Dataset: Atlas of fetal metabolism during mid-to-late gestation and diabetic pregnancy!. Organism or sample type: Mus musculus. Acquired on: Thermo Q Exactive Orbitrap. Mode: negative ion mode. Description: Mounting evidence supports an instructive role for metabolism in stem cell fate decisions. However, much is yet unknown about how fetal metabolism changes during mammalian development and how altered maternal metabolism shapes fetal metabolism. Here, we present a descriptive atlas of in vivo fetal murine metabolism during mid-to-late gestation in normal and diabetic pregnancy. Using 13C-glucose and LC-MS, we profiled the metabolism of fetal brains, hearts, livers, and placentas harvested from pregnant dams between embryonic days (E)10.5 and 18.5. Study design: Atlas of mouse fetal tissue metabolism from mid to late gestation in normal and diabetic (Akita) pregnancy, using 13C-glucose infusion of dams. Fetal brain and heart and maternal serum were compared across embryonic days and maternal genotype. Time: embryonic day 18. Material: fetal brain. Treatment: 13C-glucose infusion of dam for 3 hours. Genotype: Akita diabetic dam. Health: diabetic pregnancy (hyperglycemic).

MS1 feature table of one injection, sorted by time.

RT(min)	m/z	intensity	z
6.60	304.014	7.3e4	-
6.60	196.063	6.6e4	-
6.60	132.866	6.4e4	-
6.60	239.113	6.2e4	-
6.60	306.011	5.2e4	-
6.60	134.893	4.1e4	-
6.60	152.882	3.9e4	-
6.60	150.885	3.6e4	-
6.60	134.863	3.5e4	-
6.60	190.049	3.4e4	-
6.60	379.066	3.3e4	-
6.60	139.983	3.3e4	-
6.60	74.960	2.6e4	-
6.60	358.123	2.6e4	-
6.66	347.101	1.3e5	-
6.66	245.005	7.8e4	-
6.66	227.006	6.2e4	-
6.66	227.004	5.3e4	-
6.66	327.084	5.1e4	-
6.66	180.989	4.1e4	-
6.66	252.882	3.4e4	-
6.66	209.932	2.8e4	-
6.66	224.939	2.5e4	-
6.66	246.960	2.1e4	-
6.66	170.831	2.1e4	-
6.71	286.122	1.5e5	-
6.71	262.994	1.4e5	-
6.71	250.092	1.4e5	-
6.71	326.063	1.3e5	-
6.71	260.996	1.3e5	-
6.71	256.112	8.7e4	-
6.71	282.109	8.4e4	-
6.71	253.102	7.8e4	-
6.71	325.092	7.5e4	-
6.71	299.991	6.3e4	-
6.71	572.076	6.1e4	-
6.71	283.112	6.0e4	-
6.71	305.043	5.3e4	-
6.71	348.085	5.2e4	-
6.71	252.098	5.0e4	-
6.71	369.118	4.9e4	-
6.71	418.109	4.6e4	-
6.71	269.014	4.4e4	-
6.71	267.016	4.3e4	-
6.71	132.065	3.6e4	-
6.71	247.002	3.3e4	-
6.71	317.107	3.2e4	-
6.71	337.039	2.9e4	-
6.71	254.105	2.7e4	-
6.76	220.057	2.0e5	1
6.76	311.107	1.9e5	-
6.76	185.011	1.9e5	-
6.76	344.073	1.2e5	-
6.76	281.105	1.1e5	-
6.76	210.930	1.0e5	-
6.76	244.021	9.7e4	-
6.76	371.134	9.4e4	-
6.76	222.063	9.3e4	-
6.76	366.055	8.2e4	-
6.76	377.154	7.2e4	-
6.76	381.082	7.1e4	-
6.76	118.034	6.6e4	-
6.76	285.044	6.4e4	-
6.76	251.095	6.2e4	-
6.76	373.097	6.1e4	-
6.76	182.956	6.0e4	-
6.76	131.044	5.5e4	-
6.76	186.087	5.1e4	-
6.76	346.070	4.8e4	-
6.76	500.122	4.7e4	-
6.76	286.910	4.7e4	-
6.76	203.102	4.1e4	-
6.76	363.020	4.1e4	-
6.76	246.018	3.7e4	-
6.76	160.060	3.5e4	-
6.76	321.046	3.3e4	-
6.76	355.103	2.9e4	-
6.76	208.045	2.9e4	-
6.76	105.054	2.8e4	-
6.76	288.991	2.7e4	-
6.76	185.083	2.6e4	-
6.76	182.945	2.4e4	-
6.76	301.988	2.2e4	-
6.82	87.007	1.7e5	-
6.82	144.004	1.7e5	-
6.82	259.089	1.6e5	-
6.82	247.039	1.6e5	-
6.82	391.134	1.4e5	-
6.82	381.029	1.4e5	-
6.82	72.007	1.4e5	-
6.82	195.009	1.3e5	-
6.82	178.005	1.3e5	-
6.82	288.118	1.2e5	1
6.82	74.023	1.1e5	-
6.82	184.080	1.0e5	-
6.82	306.148	9.2e4	-
6.82	308.114	9.2e4	-
6.82	118.045	8.5e4	-
6.82	210.032	8.5e4	-
6.82	247.049	8.5e4	-
6.82	214.994	7.4e4	-
6.82	249.055	7.4e4	-
6.82	182.954	6.2e4	-
6.82	192.049	6.1e4	-
6.82	274.176	6.1e4	-
6.82	368.122	5.6e4	-
6.82	344.108	5.3e4	-
6.82	320.999	5.0e4	-
6.82	88.002	5.0e4	-
6.82	319.001	5.0e4	-
6.82	395.010	4.7e4	-
6.82	119.046	4.7e4	-
6.82	292.014	4.0e4	-
6.82	182.020	3.5e4	-
6.82	228.062	3.4e4	-
6.82	216.049	3.2e4	-
6.82	216.991	3.0e4	-
6.82	174.006	2.7e4	-
6.82	293.995	2.3e4	-
6.86	391.107	2.0e5	-
6.86	198.059	1.9e5	-
6.86	401.055	1.7e5	1
6.86	399.092	1.6e5	-
6.86	300.118	1.3e5	1
6.86	299.023	1.3e5	-
6.86	377.128	1.1e5	-
6.86	322.093	1.1e5	-
6.86	384.117	9.9e4	-
6.86	146.044	8.4e4	-
6.86	158.042	7.8e4	-
6.86	405.086	7.5e4	-
6.86	177.039	6.4e4	-
6.86	328.123	6.3e4	-
6.86	429.138	5.9e4	-
6.86	405.123	5.8e4	-
6.86	199.063	5.4e4	-
6.86	377.000	5.4e4	-
6.86	209.065	4.8e4	-
6.86	227.032	4.7e4	-
6.86	130.013	4.4e4	-
6.86	134.044	4.3e4	-
6.86	395.061	4.2e4	-
6.86	388.123	4.2e4	-
6.86	183.028	4.1e4	-
6.86	386.091	4.1e4	-
6.86	398.055	2.6e4	-
6.92	358.133	1.8e5	-
6.92	431.101	1.7e5	-
6.92	298.112	1.6e5	1
6.92	264.107	1.4e5	-
6.92	256.048	1.3e5	-
6.92	195.058	1.3e5	-
6.92	443.118	1.2e5	-
6.92	195.020	1.0e5	-
6.92	103.997	9.3e4	-
6.92	449.112	9.0e4	-
6.92	297.971	8.8e4	-
6.92	309.092	8.7e4	-
6.92	270.127	7.9e4	-
6.92	357.065	7.9e4	-
6.92	118.054	7.2e4	-
6.92	266.114	7.0e4	-
6.92	195.038	6.9e4	-
6.92	265.111	6.5e4	-
6.92	118.035	6.4e4	-
6.92	375.112	6.2e4	-
6.92	341.070	6.1e4	-
6.92	369.065	5.1e4	-
6.92	267.117	4.2e4	-
6.92	200.066	4.2e4	-
6.92	144.065	3.6e4	-
6.92	164.953	2.1e4	-
6.97	149.044	1.5e5	-
6.97	383.098	1.1e5	-
6.97	334.079	1.0e5	-
6.97	646.044	7.6e4	-
6.97	304.132	6.2e4	-
6.97	312.104	5.4e4	-
6.97	221.065	3.7e4	-
7.02	320.063	1.4e5	-
7.02	314.017	1.3e5	-
7.02	389.119	6.5e4	-
7.07	231.097	8.7e4	-
7.07	207.988	6.5e4	-
7.12	249.061	2.0e5	-
7.12	999.103	1.8e5	-
7.12	334.043	1.4e5	-
7.12	254.032	1.1e5	-
7.12	81.951	1.0e5	-
7.12	460.107	6.4e4	-
7.17	167.995	1.5e5	-
7.17	756.148	1.3e5	-
7.17	106.979	1.3e5	-
7.17	91.242	1.2e5	-
7.17	125.985	1.2e5	-
7.17	149.985	1.0e5	-
7.17	253.012	9.9e4	-
7.17	881.159	8.8e4	-
7.17	168.041	8.5e4	-
7.17	294.027	7.9e4	-
7.17	299.099	6.9e4	-
7.22	315.048	2.0e5	-
7.22	880.145	1.9e5	-
7.22	249.067	1.7e5	-
7.22	632.113	1.7e5	-
7.22	423.093	1.1e5	-
7.22	128.006	1.1e5	-
7.22	226.047	1.0e5	-
7.22	93.971	8.3e4	-
7.22	126.998	7.7e4	-
7.22	242.078	7.5e4	-
7.22	331.553	6.8e4	-
7.27	369.091	2.0e5	-
7.27	88.047	1.6e5	-
7.27	366.083	1.1e5	-
7.27	550.064	1.0e5	-
7.27	362.075	1.0e5	-
7.27	638.168	7.8e4	-
7.27	88.002	3.4e4	-
7.32	174.959	2.0e5	-
7.32	432.125	1.9e5	-
7.32	425.051	1.9e5	-
7.32	88.060	1.8e5	-
7.32	886.199	1.4e5	-
7.32	124.029	1.4e5	-
7.32	145.040	1.2e5	-
7.32	130.043	1.2e5	-
7.32	402.162	1.0e5	-
7.32	681.133	1.0e5	-
7.32	182.064	8.5e4	-
7.32	596.081	8.3e4	-
7.32	91.029	8.2e4	-
7.32	309.119	7.2e4	-
7.32	88.045	7.0e4	-
7.32	236.003	6.2e4	-
7.32	272.082	5.0e4	-
7.37	556.120	1.8e5	-
7.37	312.130	1.8e5	-
7.37	88.041	1.6e5	-
7.37	313.133	1.5e5	-
7.37	322.087	1.4e5	-
7.37	304.077	1.4e5	-
7.37	88.030	1.3e5	-
7.37	341.148	1.3e5	-
7.37	321.103	1.1e5	-
7.37	83.012	1.1e5	-
7.37	131.033	1.0e5	-
7.37	238.019	1.0e5	-
7.37	767.240	8.8e4	-
7.37	892.253	8.0e4	-
7.37	292.057	6.7e4	-
7.37	97.026	3.3e4	-
7.42	146.057	1.9e5	-
7.42	145.066	1.8e5	-
7.42	130.077	1.8e5	-
7.42	129.056	1.8e5	-
7.42	145.080	1.7e5	-
7.42	118.039	1.7e5	-
7.42	337.087	1.4e5	1
7.42	145.065	1.3e5	-
7.42	130.045	1.1e5	-
7.42	325.123	9.5e4	-
7.42	167.064	9.2e4	-
7.42	382.060	8.2e4	-
7.42	89.036	7.6e4	-
7.42	228.079	6.7e4	-
7.42	115.029	6.5e4	-
7.42	311.060	6.3e4	-
7.42	85.999	6.0e4	-
7.42	351.128	5.9e4	-
7.42	72.991	4.5e4	-
7.42	123.900	4.1e4	-
7.47	150.077	1.9e5	-
7.47	522.084	1.6e5	-
7.47	152.042	1.5e5	-
7.47	175.041	1.5e5	-
7.47	180.058	1.3e5	-
7.47	407.198	1.1e5	-
7.47	181.061	1.1e5	-
7.47	73.568	1.0e5	-
7.47	319.076	9.6e4	-
7.47	123.047	8.1e4	-
7.47	349.063	7.1e4	-
7.47	667.114	6.9e4	-
7.47	125.016	6.7e4	-
7.47	376.099	6.0e4	-
7.47	187.107	5.3e4	-
7.47	73.567	3.9e4	-
7.47	87.764	3.8e4	-
7.52	113.034	2.0e5	-
7.52	175.059	1.1e5	-
7.52	167.041	1.1e5	-
7.52	121.039	1.1e5	-
7.52	143.033	1.0e5	-
7.52	145.049	9.6e4	-
7.52	114.026	8.6e4	-
7.52	808.165	7.7e4	-
7.52	327.130	7.6e4	-
7.52	298.111	7.5e4	-
7.52	102.026	6.5e4	-
7.52	193.034	4.5e4	-
7.52	166.020	4.1e4	-
7.57	188.102	1.5e5	-
7.57	365.133	1.5e5	-
7.57	378.070	1.2e5	-
7.57	253.000	1.1e5	-
7.57	322.019	9.2e4	-
7.57	838.128	6.6e4	-
7.57	197.053	6.4e4	-
7.57	302.097	6.0e4	-
7.57	236.076	4.8e4	-
7.62	411.072	1.5e5	-
7.62	471.102	1.2e5	-
7.62	413.154	7.7e4	-
7.62	220.072	7.2e4	-
7.62	219.068	6.7e4	-
7.62	321.128	6.7e4	-
7.62	417.092	6.1e4	-
7.62	196.027	6.1e4	-
7.62	163.059	5.8e4	-
7.62	766.103	5.7e4	-
7.62	201.019	5.2e4	-
7.62	182.986	4.8e4	-
7.67	218.065	1.5e5	-
7.67	339.083	1.3e5	-
7.67	393.046	1.0e5	-
7.67	482.105	9.9e4	-
7.67	382.548	9.8e4	-
7.67	468.109	9.8e4	-
7.67	465.099	6.6e4	-
7.67	328.056	6.1e4	-
7.67	321.044	4.9e4	-
7.72	324.082	1.9e5	-
7.72	264.107	1.6e5	-
7.72	146.022	1.0e5	-
7.72	353.071	1.0e5	-
7.72	328.126	9.5e4	-
7.72	339.061	9.3e4	-
7.72	593.140	7.7e4	-
7.72	292.065	7.5e4	-
7.72	162.956	7.2e4	-
7.72	171.065	4.7e4	-
7.72	152.034	3.2e4	-
7.77	340.077	2.0e5	1
7.77	307.113	2.0e5	1
7.77	168.023	1.9e5	-
7.77	323.079	1.9e5	-
7.77	313.126	1.5e5	-
7.77	521.129	1.4e5	-
7.77	191.065	1.3e5	-
7.77	444.169	1.1e5	-
7.77	148.044	1.1e5	-
7.77	225.098	9.3e4	-
7.77	192.068	8.4e4	-
7.77	325.086	7.5e4	-
7.77	272.087	7.0e4	-
7.77	276.109	5.3e4	-
7.77	271.059	4.4e4	-
7.77	144.065	4.4e4	-
7.77	302.053	3.9e4	-
7.77	105.054	3.6e4	-
7.82	146.025	2.1e5	-
7.82	99.043	9.4e4	-
7.82	96.958	9.2e4	-
7.82	363.106	7.4e4	-
7.82	429.102	6.3e4	-
7.82	290.061	5.4e4	-
7.82	217.057	4.8e4	-
7.82	107.044	3.5e4	-
7.87	469.123	1.9e5	1
7.87	244.015	1.2e5	-
7.87	475.143	1.1e5	-
7.87	149.048	1.0e5	-
7.87	361.099	9.0e4	-
7.87	96.970	8.7e4	-
7.87	258.037	7.8e4	-
7.87	544.164	7.3e4	-
7.87	96.993	7.2e4	-
7.87	295.103	6.8e4	-
7.87	180.950	6.7e4	-
7.87	250.092	6.6e4	-
7.87	244.157	6.6e4	-
7.87	149.033	6.4e4	-
7.87	471.130	5.9e4	-
7.87	476.161	5.0e4	-
7.87	317.086	4.8e4	-
7.87	88.986	4.2e4	-
7.87	546.170	4.1e4	-
7.87	472.133	3.8e4	-
7.87	315.079	3.4e4	-
7.87	316.082	3.2e4	-
7.87	220.145	3.0e4	-
7.91	333.123	1.7e5	-
7.91	154.025	1.4e5	-
7.91	98.972	1.4e5	-
7.91	168.026	1.3e5	-
7.91	146.032	1.2e5	-
7.91	548.187	1.1e5	-
7.91	146.036	1.0e5	-
7.91	226.047	1.0e5	-
